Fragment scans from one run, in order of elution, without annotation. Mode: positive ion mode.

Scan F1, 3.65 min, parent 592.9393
strong (>30%): 97.0270 136.0601
medium (5-30%): 79.0015 136.1530 210.1893 308.8972 344.9275 366.9097 397.8830 403.0266 407.0663 407.8394 446.8759 483.2252 517.6740 531.3474 559.7881 560.9109 561.5955 562.5062 562.9106
weak (<5%): 461.5328

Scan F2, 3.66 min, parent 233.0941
strong (>30%): 103.0941 130.9772 131.0844 132.8980 136.0607 145.9124 149.9109 152.9044 154.0832 172.0614 174.0446 174.9143 191.0419 198.9286
medium (5-30%): 131.1207 136.9277 147.9262 150.9155 152.9476 172.0852 199.0670
weak (<5%): 145.9421

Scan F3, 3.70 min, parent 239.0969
strong (>30%): 76.0196 123.0545 147.0609 151.0626 156.1354 198.8662 204.9069
medium (5-30%): 109.9873 151.0977 156.0121 156.1672 182.0938
weak (<5%): 62.0426 123.1008 183.9829 204.9710

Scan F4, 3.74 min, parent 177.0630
strong (>30%): 120.9538 135.9016 136.9297 138.9624 149.0218
medium (5-30%): 88.9521 137.9188 138.0899 148.0607 174.1698
weak (<5%): 121.0014 142.9144 143.1359

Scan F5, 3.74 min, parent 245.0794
strong (>30%): 84.0816 85.9641 88.0546 127.8752 130.8816 141.0210 177.0597 215.0854
medium (5-30%): 85.9819 121.0127 148.9714 157.0437 171.9386 177.2295 215.1517 221.9644
weak (<5%): 86.0137 146.1902 194.8243

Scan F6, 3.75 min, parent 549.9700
strong (>30%): 97.0269 136.0614 137.0590 300.8878 378.8965 531.9596
medium (5-30%): 82.0462 136.1106 136.8503 203.0678 281.2059 334.2088 340.0408 381.6798 433.3524 459.9453 481.2135 484.7338 513.9539 532.0011 549.9768
weak (<5%): 300.9267

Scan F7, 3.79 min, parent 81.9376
strong (>30%): 81.9370
medium (5-30%): 77.0826

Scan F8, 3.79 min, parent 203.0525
strong (>30%): 66.0472 67.9793 85.0255 86.0653 109.9879 125.0583 152.9768 157.0796
medium (5-30%): 85.9388 86.1090 140.9518 157.1132 158.1369 159.1127 170.9410
weak (<5%): 66.0762 125.1035 153.0066

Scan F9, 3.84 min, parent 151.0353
strong (>30%): 68.9816
medium (5-30%): 66.0169 67.0535 69.9802 70.9785 72.8762 84.9374 104.9582 110.0070
weak (<5%): 61.0080 65.9389 69.0166

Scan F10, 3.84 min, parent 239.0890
strong (>30%): 74.9316 109.9902 111.9838
weak (<5%): 74.9814 110.0480 180.8770

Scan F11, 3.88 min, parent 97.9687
strong (>30%): 60.9857 72.9556 80.9746
medium (5-30%): 72.9347 80.9917 83.9409 86.0152 95.0514
weak (<5%): 61.0176 72.9914

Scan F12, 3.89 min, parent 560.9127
strong (>30%): 68.0498 136.0608 206.0646 354.6952 560.9116
medium (5-30%): 68.0776 273.2877 310.8694 334.7541 348.8626 349.2635 354.7247 356.2882 363.7877 392.8504 429.8752 447.8607 462.3257 516.1246
weak (<5%): 206.1078 227.2166 513.0551

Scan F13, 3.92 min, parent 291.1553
strong (>30%): 84.9614 146.0807 244.9400
medium (5-30%): 60.0021 146.0263 184.2166 186.2295 201.9617 234.8620 242.8987
weak (<5%): 234.9102

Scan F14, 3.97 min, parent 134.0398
strong (>30%): 63.0217 75.0011 75.0115 92.8994 94.9970
medium (5-30%): 63.0027 75.0386 77.1105 86.0993 93.8976 118.9197 121.0908 121.1092 129.9936
weak (<5%): 63.0516 84.9796 92.9751

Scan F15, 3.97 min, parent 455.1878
strong (>30%): 312.8314 330.8470 455.1839
medium (5-30%): 76.8761 178.0584 218.0891 239.0607 285.0256 288.8591 312.8659 324.2036 379.3860 397.7218 408.7817 408.8175
weak (<5%): 312.9089 324.2335 346.6610

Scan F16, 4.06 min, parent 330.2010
strong (>30%): 80.0443 131.0450 137.0639 173.1262 197.1250 253.8293 254.9055 285.8067 312.8231
medium (5-30%): 74.0031 83.9108 83.9206 102.9259 102.9426 136.0578 200.1927 203.1373 306.8033 330.1962
weak (<5%): 173.1631 203.1684 285.9043

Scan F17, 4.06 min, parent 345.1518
strong (>30%): 156.9530 215.0890 221.0168 337.2498
medium (5-30%): 161.8059 164.9851 232.8723 252.8089 280.8484 288.8224 337.3289
weak (<5%): 221.0594 288.8641 334.8795

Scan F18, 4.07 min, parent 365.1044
strong (>30%): 69.0311 118.9200 137.0647 203.0527 330.0521
medium (5-30%): 118.9373 118.9826 136.0580 203.0814 217.0296 262.8810 305.8138 326.2751 330.1187
weak (<5%): 118.9549

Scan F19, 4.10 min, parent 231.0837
strong (>30%): 86.0958 112.9895 139.0413 144.9032 144.9361 150.0632 157.9722 172.9305 215.0910
medium (5-30%): 81.0911 83.0472 83.0562 101.9099 113.0351 144.9521 148.1697 160.9145 182.9351 189.0641
weak (<5%): 144.9905

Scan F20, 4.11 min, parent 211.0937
strong (>30%): 90.9626 96.9606 120.9522 152.9821 153.9743 169.9753
medium (5-30%): 90.9892 93.0526 122.9682 141.0705 154.0226 167.7898
weak (<5%): 170.0370

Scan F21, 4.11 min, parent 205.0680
strong (>30%): 84.9578 132.9502 144.0643
medium (5-30%): 133.0147 144.0843 144.9144 179.1659
weak (<5%): 144.1321

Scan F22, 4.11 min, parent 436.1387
strong (>30%): 130.0475 137.0649 291.0734 304.6980 317.0778 361.0936 392.2453
medium (5-30%): 131.0643 147.0246 227.1375 239.0549 283.0350 290.0643 312.8995 322.0216 327.2853 358.8174 361.1441 361.1772 391.7724
weak (<5%): 137.0891 224.0165

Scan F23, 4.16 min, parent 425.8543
strong (>30%): 82.0628 136.0596 173.8996 186.9135 326.8069 340.8762 357.3658
medium (5-30%): 82.0867 98.9903 136.0928 136.1133 152.0521 242.8739 251.7199 278.9274 313.0082 340.9264 364.2250 365.2682 390.8278 407.8031 408.8090

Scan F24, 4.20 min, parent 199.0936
strong (>30%): 85.0642 93.0571 102.0912
medium (5-30%): 62.0594 83.0836 84.9601 86.9916 97.0314 102.1326 122.9489 123.1156 138.9633 138.9847 140.9149 140.9526
weak (<5%): 62.0734 95.0234 183.9381

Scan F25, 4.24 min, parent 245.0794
strong (>30%): 70.0647 115.0762 131.8778 141.9775 155.0877 186.1115 188.9025
medium (5-30%): 70.0875 114.9877 115.1085 131.9225 134.9190 173.8596 198.9295 226.8488 226.9746 227.8700
weak (<5%): 115.1310 131.9460 142.0203 189.0549 227.9059

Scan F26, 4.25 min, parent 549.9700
strong (>30%): 136.0597 178.0694 247.8331 378.8908 416.9254 533.9704
medium (5-30%): 97.0270 97.0441 148.0088 215.0761 336.9360 340.9390 364.8030 379.1813 396.9039 398.8243 398.9199 433.9882 483.7355 532.3020 532.9641
weak (<5%): 136.0964

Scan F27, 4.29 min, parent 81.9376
strong (>30%): 67.9335
medium (5-30%): 62.5125 77.8863

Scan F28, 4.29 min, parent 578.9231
strong (>30%): 136.0608
medium (5-30%): 152.0572 281.1042 312.8345 407.8411 409.9236 429.7424 440.8214 474.8790 560.9077 562.9118
weak (<5%): 90.9759 115.0120 149.0687 429.7733 526.4587 542.9028 561.4020

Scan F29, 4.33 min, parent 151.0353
strong (>30%): 66.0173 67.0205 68.9821 69.9831 70.9784 135.0275
medium (5-30%): 69.0256 112.0749 114.0009
weak (<5%): 67.0630

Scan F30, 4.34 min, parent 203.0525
strong (>30%): 102.0254 108.9676 156.9434 167.0003
medium (5-30%): 77.9285 102.0685 137.0625
weak (<5%): 77.9459 134.9037 167.0470

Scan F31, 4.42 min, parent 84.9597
strong (>30%): 84.9606
medium (5-30%): 81.0336

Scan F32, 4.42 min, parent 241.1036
strong (>30%): 60.0548 76.9284
medium (5-30%): 60.0830 150.9232 160.8920 185.7968 188.8926 200.9221

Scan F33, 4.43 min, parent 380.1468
strong (>30%): 113.0339 162.0237 230.8728 294.8415 301.8060 314.8699
medium (5-30%): 122.0567 136.0594 159.0469 314.9510
weak (<5%): 113.0677 165.0610 230.9346

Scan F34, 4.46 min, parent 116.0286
strong (>30%): 60.9864 70.0626 72.9861 90.9023
medium (5-30%): 73.0213
weak (<5%): 70.0867

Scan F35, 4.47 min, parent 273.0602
strong (>30%): 85.0264 136.9348 159.0255 162.8336 187.0169 212.2207 214.9086 238.8740
medium (5-30%): 162.8884 215.1098 254.9100

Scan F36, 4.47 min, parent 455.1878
strong (>30%): 80.0423 288.8651 294.8710 307.0658 360.8152 360.9034 372.7222 379.8053 398.8198
medium (5-30%): 121.9969 136.1608 182.8772 298.2411 307.0902 325.8340 329.1712 369.3319 374.3134 418.3427

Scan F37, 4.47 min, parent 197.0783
strong (>30%): 69.0684 87.9601 88.9533 96.9606 117.9310 120.9513 140.9574
medium (5-30%): 84.9603 85.0010 156.9901
weak (<5%): 88.0014 97.0031 117.9701 117.9907 120.9903

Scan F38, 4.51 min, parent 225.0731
strong (>30%): 82.9816 88.9512 97.9457 113.9630 116.0696 136.9286 156.8901
medium (5-30%): 68.9329 83.0098 85.1127 114.0396 114.9444 136.9778 137.8819 170.0899 186.2337 191.0508 198.9904

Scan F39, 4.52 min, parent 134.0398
strong (>30%): 60.9859 74.0241 92.9009 93.0097
medium (5-30%): 64.9261 75.0004 92.9751 104.0091 119.0351
weak (<5%): 92.9437

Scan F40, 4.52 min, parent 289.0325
strong (>30%): 69.0300 90.9770 97.0273 107.0565 110.0062 135.0511 181.0612 184.9829 204.8671 232.8688
medium (5-30%): 85.0068 91.0054 105.0658 128.0658 167.0275 171.2091 174.0793 198.9255 201.8847 204.8839 221.8723 255.8658

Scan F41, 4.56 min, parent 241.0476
strong (>30%): 84.9570 116.9809 127.0488 133.0517 137.9629 157.9964 172.8522 182.0385
medium (5-30%): 61.0577 133.0835 137.0919 137.1055 157.8742 162.0181 172.9071 223.8725
weak (<5%): 226.1734

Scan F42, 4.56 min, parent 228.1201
strong (>30%): 84.9596 111.9837 114.1004 114.9462
medium (5-30%): 70.9579 84.9988 89.9369 110.9745 114.1305 139.0110 155.8907 155.9731 164.9230 186.9672
weak (<5%): 111.0026 126.8960 164.9475 182.9391

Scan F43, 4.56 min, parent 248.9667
strong (>30%): 119.0338 137.0443 138.0467 141.0326 178.9537 182.9309 198.1091 198.9317 212.9430 216.9379
medium (5-30%): 92.0235 126.8766 160.9221 163.9678 167.0816 178.9998 204.0469 206.9795 212.9857 216.9816 222.9744 232.9524

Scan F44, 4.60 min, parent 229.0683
strong (>30%): 85.0276
medium (5-30%): 70.0640 84.9575 112.0733 140.1408 170.8639
weak (<5%): 132.8970 152.9003 156.8885 197.0366

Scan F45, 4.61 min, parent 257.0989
strong (>30%): 191.0019 198.9303
medium (5-30%): 93.9708 111.8664 135.0513 142.1800 172.9179 179.9903 235.8935 257.0991
weak (<5%): 75.9030 199.0122 219.1631

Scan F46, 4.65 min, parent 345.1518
strong (>30%): 136.0608
medium (5-30%): 74.9286 90.9775 97.0284 207.8510 208.0663 256.7965 273.7838
weak (<5%): 136.1108 136.1268 142.0134 244.1712 256.8273 336.7126 345.1518

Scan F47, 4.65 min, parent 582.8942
strong (>30%): 136.0585 148.0583 307.8962 312.2581 351.8132 428.1622 536.8807 540.9090 548.8751 564.8903
medium (5-30%): 60.9322 186.2237 238.7764 351.8820 420.7481 428.2022 459.0994 536.9518
weak (<5%): 312.3615

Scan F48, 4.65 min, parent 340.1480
strong (>30%): 177.0654 178.0736 182.8386 196.8548 240.9891 253.8550 286.3594
medium (5-30%): 111.1511 176.2166 178.1006 226.1577 253.8958

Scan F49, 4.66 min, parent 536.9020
strong (>30%): 150.8678 216.0857 232.0813 311.0995 344.8001 482.6897 485.7295
medium (5-30%): 232.0992 232.8458 233.9906 262.0745 443.9963 466.0300 478.3951 482.7817 491.6973 504.2438 508.8544
weak (<5%): 274.2601 311.1391

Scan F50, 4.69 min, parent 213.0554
strong (>30%): 85.9454 96.9601 99.0440 102.9486 113.0580 140.9145 154.0120 154.9727
medium (5-30%): 60.9449 84.9601 84.9776 103.9542 109.9828 140.9504 155.0099 158.0308 186.8617
weak (<5%): 97.0031 99.0760 102.9892 155.0233

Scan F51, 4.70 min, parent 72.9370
strong (>30%): 64.9534
medium (5-30%): 60.1963
weak (<5%): 64.9861

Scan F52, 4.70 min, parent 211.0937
strong (>30%): 70.0650 84.9612 108.0406 115.0245 135.9680 138.9635 162.9641 171.9898 176.0291 181.8747
medium (5-30%): 70.0819 94.9424 101.9368 176.0557
weak (<5%): 85.0085 108.0933 135.9976 139.0164 163.0024 172.0454 176.0919

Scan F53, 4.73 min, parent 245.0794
strong (>30%): 84.9589 127.0074 140.8727 155.0373 160.8962 171.8643 172.8636 188.9034 202.8686 204.7922
medium (5-30%): 130.1321 153.0212 184.0938 184.1127 193.2401
weak (<5%): 140.9028 160.9568 172.9254 202.9252 202.9464

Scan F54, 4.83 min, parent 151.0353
strong (>30%): 66.0181 67.0211 68.9812 105.0014 132.9247
medium (5-30%): 69.9818 77.0376 83.9496 96.9657 109.0497 109.1377
weak (<5%): 66.0581 67.0486 67.0595 68.9155 69.0570 105.0271 105.0442 132.9586

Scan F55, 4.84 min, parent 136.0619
strong (>30%): 64.9267 97.0035 110.0601 119.0337 136.0635
medium (5-30%): 64.9393 81.9349 88.8610 110.0885 110.1101 119.0877 119.1346

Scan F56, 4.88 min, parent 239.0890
strong (>30%): 86.1035 93.9749 126.9978 167.8588 173.0728 182.8853 198.9282 199.9791 212.8351
medium (5-30%): 127.0449 142.9063 154.8719
weak (<5%): 68.0374 94.0044 167.9205

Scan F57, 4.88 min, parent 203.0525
strong (>30%): 88.9806 89.9380 99.9603 102.9240 144.0792 144.9067
medium (5-30%): 70.0323 76.0739 89.9697 96.0801 102.9546 115.9237 144.9568 146.9314 152.9744 162.9202
weak (<5%): 89.0292 102.9739 144.1321 146.9652

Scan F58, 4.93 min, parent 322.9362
strong (>30%): 84.0803 136.0588 154.9683 217.1039
medium (5-30%): 155.0186 203.8588 240.8393 278.7842 286.7854 296.8383
weak (<5%): 84.1190 203.9016

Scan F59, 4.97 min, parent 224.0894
strong (>30%): 76.0375 94.9689 136.9305 137.9625
medium (5-30%): 98.0200 98.0889 119.1257 136.9643 139.1061 141.9340 149.9028
weak (<5%): 76.0759

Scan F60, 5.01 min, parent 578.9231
strong (>30%): 136.0591 232.1404 399.7613 407.8537 422.4126 481.9513 486.7348 504.5106 504.9942 544.7540 550.1752 558.2565 558.5962 560.9074
medium (5-30%): 164.0301 322.8223 394.0465 399.7990 421.7349 496.7004 504.4621 505.0562

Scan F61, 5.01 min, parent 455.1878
strong (>30%): 273.2709 341.8398 343.8813 366.8164 393.8907 455.1889
medium (5-30%): 216.9672 345.9036 356.0121 357.7922 366.0818 375.0154 400.4467

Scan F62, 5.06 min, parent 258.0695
strong (>30%): 113.0265 128.9985 136.0588 239.8847 240.8778
medium (5-30%): 105.1151 129.0290 129.0448 184.9592 198.9247 200.1582 215.2134 240.9230 243.1822
weak (<5%): 113.0648 201.0748

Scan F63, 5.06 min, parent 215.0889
strong (>30%): 101.9937 112.0230 141.9358 144.9060 198.9274
medium (5-30%): 102.0289 112.0834 144.9273 146.0773 200.1620
weak (<5%): 102.0492 141.9856 198.9644

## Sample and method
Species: Homo sapiens
Instrument: 6540 Q-TOF LC/MS
Sample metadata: treatment: unstimulated control; time: 16 h; material: MAIT cells (CD161+ TCR Va7.2+), intracellular extract
Study: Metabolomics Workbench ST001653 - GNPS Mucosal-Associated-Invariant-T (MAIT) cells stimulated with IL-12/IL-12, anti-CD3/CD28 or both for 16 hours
